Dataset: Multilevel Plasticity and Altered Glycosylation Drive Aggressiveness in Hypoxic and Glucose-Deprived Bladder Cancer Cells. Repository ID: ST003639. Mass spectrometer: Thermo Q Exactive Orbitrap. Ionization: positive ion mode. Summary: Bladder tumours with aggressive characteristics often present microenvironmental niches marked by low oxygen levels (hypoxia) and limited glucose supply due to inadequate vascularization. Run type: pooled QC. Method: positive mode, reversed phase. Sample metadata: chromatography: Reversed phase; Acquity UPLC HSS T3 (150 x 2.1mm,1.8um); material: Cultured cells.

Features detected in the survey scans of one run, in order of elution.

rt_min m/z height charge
3.18 462.146 6.4e4 -
3.18 167.070 5.4e4 -
3.20 197.117 2.5e5 -
3.20 221.017 1.6e5 -
3.20 149.060 6.8e4 -
3.20 193.122 6.6e4 -
3.20 82.020 5.9e4 -
3.22 309.167 7.6e4 -
3.24 163.133 3.5e5 -
3.24 127.076 2.2e5 -
3.24 158.190 1.4e5 -
3.24 107.071 1.2e5 -
3.24 186.222 9.5e4 -
3.24 183.051 7.4e4 -
3.24 183.081 6.5e4 -
3.27 167.154 1.8e5 -
3.27 177.147 1.4e5 -
3.27 176.032 8.9e4 -
3.27 195.174 8.4e4 -
3.27 180.027 7.7e4 -
3.27 129.054 6.8e4 -
3.27 528.499 6.0e4 -
3.27 153.998 5.9e4 -
3.29 216.175 6.0e4 -
3.29 227.128 5.9e4 -
3.31 154.985 1.0e5 -
3.31 98.516 8.7e4 -
3.31 200.083 8.4e4 -
3.31 181.159 8.4e4 -
3.31 219.113 7.2e4 -
3.31 148.112 6.1e4 -
3.31 379.084 6.1e4 -
3.33 136.038 1.4e5 -
3.33 113.977 1.2e5 -
3.33 155.043 1.2e5 -
3.33 218.952 1.1e5 -
3.33 257.136 8.2e4 -
3.35 125.096 3.5e5 -
3.35 154.967 1.4e5 -
3.35 113.997 1.3e5 -
3.35 164.107 1.0e5 -
3.35 136.029 9.2e4 -
3.37 248.164 1.2e5 -
3.37 202.102 8.3e4 -
3.37 225.148 7.2e4 -
3.37 193.122 6.5e4 -
3.37 162.100 6.2e4 -
3.37 232.929 6.1e4 -
3.39 121.029 2.0e5 -
3.39 167.982 8.7e4 -
3.39 232.191 8.2e4 -
3.39 141.127 7.6e4 -
3.41 207.159 3.5e5 -
3.41 497.456 2.5e5 -
3.41 241.068 1.8e5 -
3.41 309.227 1.5e5 -
3.41 151.097 1.2e5 -
3.41 143.045 9.6e4 -
3.41 105.034 8.5e4 -
3.41 159.117 8.2e4 -
3.41 124.076 7.5e4 -
3.41 134.097 7.2e4 -
3.41 281.095 6.6e4 -
3.41 125.991 6.4e4 -
3.43 259.016 3.5e5 -
3.43 135.979 2.3e5 -
3.43 243.044 1.8e5 -
3.43 217.990 1.7e5 -
3.43 206.039 1.3e5 -
3.43 202.017 8.8e4 -
3.43 98.487 7.1e4 -
3.43 261.888 7.1e4 -
3.43 172.997 6.7e4 -
3.43 206.118 6.3e4 -
3.43 199.988 5.4e4 -
3.45 154.938 1.4e5 -
3.45 166.991 9.4e4 -
3.45 217.047 9.0e4 -
3.45 138.063 6.4e4 -
3.47 90.009 3.5e5 -
3.47 136.005 1.1e5 -
3.47 127.047 9.6e4 -
3.47 166.023 9.5e4 -
3.49 171.035 1.6e5 -
3.49 77.999 1.3e5 -
3.49 184.986 1.2e5 -
3.49 113.951 9.1e4 -
3.49 162.091 9.1e4 -
3.49 190.123 8.1e4 -
3.49 186.993 6.6e4 -
3.52 179.064 3.0e5 -
3.52 289.027 2.9e5 -
3.52 136.063 2.3e5 -
3.52 236.050 1.4e5 -
3.52 273.055 1.3e5 -
3.52 248.000 1.3e5 -
3.52 153.055 1.1e5 -
3.52 126.024 8.2e4 -
3.52 133.927 6.3e4 -
3.54 198.004 3.5e5 -
